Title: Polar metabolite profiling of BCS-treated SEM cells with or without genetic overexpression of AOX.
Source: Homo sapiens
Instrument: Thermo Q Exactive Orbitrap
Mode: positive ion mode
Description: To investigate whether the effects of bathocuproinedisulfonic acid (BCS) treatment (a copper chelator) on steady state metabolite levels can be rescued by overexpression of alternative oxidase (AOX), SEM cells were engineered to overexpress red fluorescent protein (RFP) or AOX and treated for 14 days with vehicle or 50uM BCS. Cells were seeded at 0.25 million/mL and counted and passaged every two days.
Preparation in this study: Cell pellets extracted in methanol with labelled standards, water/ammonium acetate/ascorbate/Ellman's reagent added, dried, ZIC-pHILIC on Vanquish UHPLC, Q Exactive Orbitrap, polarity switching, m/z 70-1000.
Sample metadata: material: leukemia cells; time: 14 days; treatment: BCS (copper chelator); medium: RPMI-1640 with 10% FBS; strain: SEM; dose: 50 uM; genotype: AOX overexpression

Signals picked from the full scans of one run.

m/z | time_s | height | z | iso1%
159.149 | 586 | 6.2e4 | - | -
133.085 | 586 | 6.1e4 | - | -
380.165 | 586 | 6.1e4 | - | -
86.096 | 587 | 4.4e5 | - | -
242.126 | 587 | 3.7e5 | - | -
582.207 | 587 | 2.8e5 | - | -
104.106 | 587 | 2.8e5 | - | -
550.205 | 587 | 2.3e5 | - | -
71.073 | 587 | 1.9e5 | - | -
218.110 | 587 | 1.2e5 | - | -
304.247 | 587 | 1.1e5 | - | -
92.046 | 587 | 9.5e4 | - | -
73.064 | 587 | 8.8e4 | - | -
151.111 | 587 | 8.4e4 | - | -
452.320 | 587 | 7.6e4 | - | -
71.072 | 587 | 6.7e4 | - | -
98.096 | 587 | 5.8e4 | - | -
141.091 | 587 | 5.2e4 | - | -
298.095 | 589 | 1.9e5 | - | -
369.116 | 589 | 1.9e5 | - | -
186.052 | 589 | 1.7e5 | - | -
172.152 | 589 | 1.5e5 | - | -
116.034 | 589 | 1.1e5 | - | -
680.471 | 589 | 6.4e4 | - | -
159.185 | 590 | 1.8e5 | - | -
250.987 | 590 | 1.6e5 | - | -
190.199 | 590 | 1.6e5 | - | -
80.973 | 590 | 1.5e5 | - | -
425.042 | 590 | 9.0e4 | - | -
436.339 | 590 | 8.4e4 | - | -
178.158 | 590 | 7.2e4 | - | -
211.096 | 590 | 6.7e4 | - | -
106.086 | 590 | 5.1e4 | - | -
263.049 | 592 | 2.6e5 | - | -
184.095 | 592 | 2.5e5 | - | -
398.080 | 592 | 2.0e5 | - | -
213.159 | 592 | 1.1e5 | - | -
148.096 | 592 | 1.1e5 | - | -
660.099 | 592 | 1.0e5 | - | -
211.169 | 592 | 9.7e4 | - | -
405.196 | 592 | 8.6e4 | - | -
100.075 | 592 | 7.7e4 | - | -
177.112 | 592 | 7.5e4 | - | -
89.079 | 592 | 7.4e4 | - | -
293.195 | 592 | 7.3e4 | - | -
113.071 | 592 | 5.9e4 | - | -
159.157 | 592 | 4.9e4 | - | -
161.128 | 592 | 4.6e4 | - | -
184.138 | 593 | 4.7e5 | - | -
76.458 | 593 | 1.1e5 | - | -
713.113 | 593 | 8.9e4 | - | -
345.104 | 593 | 7.9e4 | - | -
214.180 | 593 | 7.5e4 | - | -
726.083 | 593 | 6.2e4 | - | -
270.147 | 595 | 1.6e5 | - | -
178.122 | 595 | 1.4e5 | - | -
174.204 | 595 | 1.0e5 | - | -
721.500 | 595 | 8.6e4 | - | -
563.118 | 595 | 7.8e4 | - | -
116.107 | 595 | 6.9e4 | - | -
340.987 | 595 | 6.5e4 | - | -
198.148 | 595 | 6.5e4 | - | -
253.179 | 595 | 6.4e4 | - | -
277.200 | 595 | 5.7e4 | - | -
274.273 | 595 | 4.3e4 | - | -
149.059 | 596 | 1.9e5 | - | -
543.025 | 596 | 1.7e5 | - | -
315.078 | 596 | 1.7e5 | - | -
336.139 | 596 | 1.1e5 | - | -
376.024 | 596 | 1.0e5 | - | -
140.010 | 596 | 1.0e5 | - | -
272.999 | 596 | 7.8e4 | - | -
177.033 | 596 | 7.3e4 | - | -
133.101 | 596 | 4.9e4 | - | -
76.039 | 596 | 3.9e4 | - | -
306.074 | 598 | 4.6e5 | 1 | 12
475.093 | 598 | 3.8e5 | 1 | 18
321.052 | 598 | 2.9e5 | - | -
184.009 | 598 | 1.2e5 | - | -
477.079 | 598 | 8.8e4 | - | -
309.078 | 598 | 7.5e4 | - | -
169.086 | 598 | 6.8e4 | - | -
126.265 | 598 | 6.0e4 | - | -
611.178 | 598 | 4.7e4 | - | -
213.148 | 598 | 4.5e4 | - | -
293.097 | 599 | 2.9e5 | - | -
530.053 | 599 | 1.8e5 | - | -
170.096 | 599 | 1.8e5 | - | -
378.066 | 599 | 1.6e5 | - | -
250.999 | 599 | 1.4e5 | - | -
491.088 | 599 | 1.3e5 | - | -
233.174 | 599 | 7.9e4 | - | -
416.051 | 599 | 6.8e4 | - | -
478.097 | 599 | 6.7e4 | - | -
152.128 | 599 | 6.4e4 | - | -
295.210 | 599 | 6.4e4 | - | -
352.319 | 599 | 6.2e4 | - | -
203.175 | 599 | 5.8e4 | - | -
269.210 | 599 | 5.6e4 | - | -
356.277 | 599 | 5.0e4 | - | -
137.096 | 599 | 4.5e4 | - | -
480.071 | 599 | 4.2e4 | - | -
195.003 | 601 | 3.8e5 | - | -
448.046 | 601 | 1.5e5 | - | -
716.150 | 601 | 1.3e5 | - | -
271.103 | 601 | 6.9e4 | - | -
356.085 | 601 | 5.5e4 | - | -
345.033 | 601 | 4.4e4 | - | -
157.080 | 601 | 4.1e4 | - | -
86.096 | 602 | 1.8e5 | - | -
75.100 | 602 | 1.2e5 | - | -
167.106 | 602 | 8.3e4 | - | -
141.018 | 602 | 6.6e4 | - | -
464.371 | 602 | 5.9e4 | - | -
280.101 | 602 | 5.8e4 | - | -
328.123 | 602 | 5.7e4 | - | -
299.111 | 602 | 5.1e4 | - | -
174.992 | 602 | 4.8e4 | - | -
114.055 | 602 | 4.5e4 | - | -
312.113 | 602 | 3.5e4 | - | -
310.111 | 604 | 8.8e4 | - | -
164.055 | 604 | 8.0e4 | - | -
157.133 | 604 | 7.4e4 | - | -
216.984 | 604 | 7.2e4 | - | -
338.340 | 604 | 7.2e4 | - | -
272.980 | 604 | 6.7e4 | - | -
290.268 | 604 | 6.4e4 | - | -
198.185 | 604 | 5.0e4 | - | -
142.086 | 604 | 4.8e4 | - | -
302.085 | 604 | 4.6e4 | - | -
160.060 | 604 | 4.4e4 | - | -
708.504 | 605 | 6.9e4 | - | -
431.382 | 605 | 6.3e4 | - | -
253.066 | 605 | 5.1e4 | - | -
532.438 | 605 | 4.8e4 | - | -
156.138 | 605 | 4.3e4 | - | -
153.127 | 605 | 4.2e4 | - | -
128.107 | 605 | 3.7e4 | - | -
200.037 | 605 | 3.6e4 | - | -
385.021 | 605 | 3.4e4 | - | -
119.085 | 605 | 3.3e4 | - | -
205.081 | 607 | 2.8e5 | - | -
276.118 | 607 | 1.6e5 | - | -
235.056 | 607 | 9.6e4 | - | -
131.034 | 607 | 9.3e4 | - | -
611.095 | 607 | 8.5e4 | - | -
320.059 | 607 | 5.5e4 | - | -
274.040 | 607 | 5.1e4 | - | -
112.050 | 607 | 4.8e4 | - | -
164.143 | 607 | 4.3e4 | - | -
459.028 | 607 | 3.9e4 | - | -
179.091 | 607 | 3.6e4 | - | -
237.107 | 607 | 3.4e4 | - | -
199.133 | 607 | 3.3e4 | - | -
124.999 | 608 | 4.8e5 | - | -
133.060 | 608 | 4.7e5 | - | -
120.065 | 608 | 4.4e5 | - | -
278.086 | 608 | 3.6e5 | - | -
450.017 | 608 | 3.5e5 | - | -
249.107 | 608 | 2.9e5 | - | -
324.091 | 608 | 2.5e5 | - | -
154.074 | 608 | 2.3e5 | - | -
445.976 | 608 | 1.9e5 | - | -
277.102 | 608 | 1.5e5 | - | -
132.076 | 608 | 1.4e5 | - | -
184.141 | 608 | 1.4e5 | - | -
303.081 | 608 | 1.3e5 | - | -
232.081 | 608 | 1.1e5 | - | -
319.075 | 608 | 1.1e5 | - | -
431.070 | 608 | 1.0e5 | - | -
177.087 | 608 | 1.0e5 | - | -
442.035 | 608 | 8.1e4 | - | -
220.081 | 608 | 7.3e4 | - | -
112.039 | 608 | 7.2e4 | - | -
129.018 | 608 | 6.3e4 | - | -
410.071 | 608 | 6.1e4 | - | -
190.034 | 608 | 5.7e4 | - | -
491.031 | 608 | 5.2e4 | - | -
176.055 | 608 | 5.1e4 | - | -
200.128 | 608 | 5.1e4 | - | -
128.034 | 608 | 5.0e4 | - | -
175.071 | 608 | 4.9e4 | - | -
156.102 | 608 | 4.4e4 | - | -
141.066 | 608 | 4.1e4 | - | -
178.107 | 608 | 3.8e4 | - | -
113.107 | 610 | 3.7e5 | - | -
174.039 | 610 | 3.3e5 | - | -
224.076 | 610 | 2.0e5 | - | -
234.108 | 610 | 1.2e5 | - | -
212.043 | 610 | 8.7e4 | - | -
256.029 | 610 | 7.7e4 | - | -
178.070 | 610 | 7.3e4 | - | -
433.037 | 610 | 7.3e4 | - | -
365.103 | 610 | 7.0e4 | - | -
256.175 | 610 | 6.8e4 | - | -
642.028 | 610 | 6.1e4 | - | -
233.076 | 610 | 5.7e4 | - | -
323.107 | 610 | 5.6e4 | - | -
320.107 | 610 | 5.0e4 | - | -
294.226 | 610 | 4.7e4 | - | -
